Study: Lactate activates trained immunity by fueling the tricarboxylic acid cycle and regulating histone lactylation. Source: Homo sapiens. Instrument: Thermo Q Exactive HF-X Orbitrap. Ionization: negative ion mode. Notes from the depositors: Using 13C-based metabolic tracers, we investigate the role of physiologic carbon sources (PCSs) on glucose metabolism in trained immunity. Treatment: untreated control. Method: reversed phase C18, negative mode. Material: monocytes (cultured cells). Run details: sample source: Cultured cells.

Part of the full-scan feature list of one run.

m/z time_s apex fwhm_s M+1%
143.035 534 7.2e3 4 -
101.025 535 2.4e4 2 -
110.976 536 8.8e4 2 -
145.051 536 1.5e4 1 -
111.020 536 4.3e4 1 -
126.031 537 3.2e4 3 -
100.934 538 3.1e4 4 -
96.960 538 5.4e4 4 -
130.088 538 3.3e4 8 -
146.939 538 3.3e4 2 -
124.041 538 3.2e4 10 -
116.036 538 3.0e4 23 -
74.025 538 1.3e4 42 -
147.030 538 1.1e4 16 -
110.976 538 1.2e5 5 -
75.009 538 1.1e5 3 -
111.020 538 5.1e4 4 5
122.025 538 4.4e4 4 -
88.041 538 4.3e4 4 -
126.031 538 3.2e4 4 -
128.036 538 2.8e4 10 -
134.048 538 2.0e4 5 -
102.020 538 1.3e4 22 -
99.009 538 9.6e3 23 -
118.041 538 9.5e3 26 -
151.062 538 7.6e3 5 -
114.990 539 6.1e3 15 -
100.934 539 2.9e4 3 -
104.954 540 1.8e4 6 -
140.986 540 5.4e3 9 -
75.009 541 9.7e4 2 -
102.957 541 5.6e4 7 -
128.036 541 3.1e4 14 -
145.051 541 1.8e4 7 -
143.035 541 6.7e3 1 -
111.020 541 4.6e4 4 -
100.934 541 2.9e4 2 -
104.954 542 1.7e4 2 -
143.035 542 7.0e3 1 -
129.020 542 1.5e4 3 -
101.025 543 2.5e4 4 -
151.062 543 8.0e3 5 -
110.976 543 1.0e5 3 -
75.009 543 9.9e4 6 -
104.954 543 1.8e4 5 -
97.012 544 6.6e3 7 -
145.051 545 1.7e4 2 -
112.052 545 1.3e5 3 -
100.934 545 3.2e4 3 -
101.025 545 2.4e4 3 -
143.035 545 6.3e3 2 -
135.032 545 5.7e3 6 -
110.976 546 1.1e5 2 -
124.041 546 3.4e4 5 -
126.031 546 3.4e4 13 -
130.088 546 2.9e4 5 -
88.041 548 4.1e4 4 -
115.921 548 2.6e4 14 -
90.028 548 1.5e4 3 -
143.035 548 7.3e3 3 -
122.025 548 4.1e4 6 -
135.032 548 6.4e3 4 -
151.062 548 8.5e3 3 -
104.954 549 1.9e4 2 -
129.020 549 1.7e4 5 -
88.041 549 4.1e4 2 -
110.976 550 1.3e5 5 -
75.009 550 1.1e5 5 -
102.957 550 7.6e4 7 -
130.088 550 3.3e4 11 -
104.954 550 2.4e4 2 -
134.048 550 1.9e4 14 -
129.020 550 1.5e4 2 -
137.025 550 1.5e4 23 -
143.035 550 8.7e3 2 -
127.015 550 3.8e4 21 -
100.934 550 3.7e4 5 -
146.939 550 3.1e4 28 3
151.062 550 8.6e3 5 -
145.087 550 6.3e3 96 -
110.025 551 7.6e3 95 -
88.041 552 3.7e4 2 -
98.025 553 7.1e3 55 -
96.960 553 6.2e4 7 -
111.020 553 5.0e4 2 -
88.041 553 3.7e4 10 -
128.036 553 3.1e4 11 -
101.025 553 2.5e4 3 -
129.020 553 1.6e4 2 -
72.993 553 9.5e3 16 -
143.035 554 8.2e3 4 9
136.992 554 7.2e3 31 -
130.051 554 2.4e4 99 -
100.934 555 3.5e4 5 -
102.949 555 8.2e3 28 -
116.036 556 2.9e4 4 -
111.020 556 5.0e4 6 -
119.035 556 3.7e4 14 -
129.020 556 1.7e4 8 -
135.032 556 6.5e3 15 -
88.004 556 5.0e3 47 -
124.041 556 3.2e4 10 -
87.009 556 3.0e4 12 -
145.051 556 1.8e4 3 -
103.040 556 1.4e4 92 -
122.025 557 4.2e4 9 -
112.052 558 1.4e5 2 -
115.040 558 1.5e4 242 -
145.051 558 1.9e4 3 -
143.035 558 8.2e3 4 -
151.062 558 7.5e3 3 -
110.976 559 1.4e5 5 -
130.088 559 2.8e4 2 -
103.004 559 9.6e3 16 -
151.052 560 5.2e3 28 -
104.954 560 2.3e4 15 -
127.015 561 3.3e4 2 -
97.012 561 7.2e3 21 -
102.957 561 7.4e4 10 -
157.012 561 1.7e4 19 -
99.009 561 8.5e3 5 -
114.990 561 8.2e3 8 -
151.062 561 7.4e3 1 -
141.020 562 6.9e3 74 -
75.009 562 1.0e5 9 -
151.062 562 7.6e3 1 -
88.041 562 3.7e4 2 -
127.015 562 3.6e4 10 -
126.031 562 3.2e4 5 -
112.999 562 5.3e3 16 -
100.934 563 3.8e4 4 -
113.989 563 2.1e4 22 -
145.051 563 2.1e4 4 -
146.966 563 1.1e4 4 -
99.009 563 9.2e3 20 -
96.960 564 6.2e4 4 -
116.036 564 2.8e4 9 -
151.062 565 7.5e3 3 -
91.004 565 4.9e3 5 -
111.020 565 4.4e4 11 -
137.025 565 1.5e4 88 -
110.976 565 1.4e5 2 -
151.062 566 7.5e3 5 -
91.004 566 5.2e3 13 -
115.921 566 3.4e4 8 -
100.934 567 4.2e4 3 -
112.052 567 1.3e5 3 -
96.960 567 4.9e4 2 -
75.009 568 1.0e5 6 -
122.025 568 4.0e4 13 -
88.041 568 3.7e4 4 -
128.036 568 3.5e4 3 -
126.031 568 3.0e4 1 -
101.025 568 2.3e4 4 -
105.020 568 1.9e4 61 -
130.088 568 3.1e4 40 -
116.921 569 4.5e3 29 -
92.928 569 5.4e3 3 -
96.960 570 5.9e4 2 -
145.051 570 2.2e4 7 -
130.945 570 3.0e4 35 -
134.048 570 1.7e4 6 8
100.934 571 4.3e4 2 -
101.934 571 5.3e3 22 -
116.929 571 8.0e3 15 -
94.991 571 5.0e3 23 -
74.025 572 1.1e4 5 -
115.921 573 4.2e4 7 -
130.945 573 3.0e4 9 -
124.041 573 2.9e4 10 -
133.015 573 5.5e3 4 -
88.041 573 3.4e4 2 -
151.062 573 7.0e3 3 -
115.004 573 6.1e3 28 -
127.015 574 3.3e4 9 -
125.001 574 8.2e3 17 -
119.035 575 3.7e4 12 -
128.036 575 3.2e4 5 -
144.965 575 1.3e4 82 -
143.035 575 9.2e3 78 -
96.960 575 5.1e4 5 -
134.048 575 1.5e4 3 -
118.041 575 8.3e3 30 -
111.020 576 4.6e4 3 -
115.921 576 3.7e4 5 -
101.025 576 2.3e4 3 -
145.051 576 2.0e4 3 -
114.990 576 5.7e3 6 -
119.035 576 4.0e4 4 -
88.041 576 3.5e4 2 -
102.957 576 3.4e4 3 -
126.031 576 3.3e4 13 -
129.020 576 1.8e4 8 -
126.905 576 7.9e3 47 -
151.062 576 7.7e3 3 -
135.032 576 6.9e3 18 -
127.040 576 4.8e3 55 -
146.939 576 2.5e4 73 -
128.036 577 3.2e4 3 -
159.067 577 4.6e3 33 -
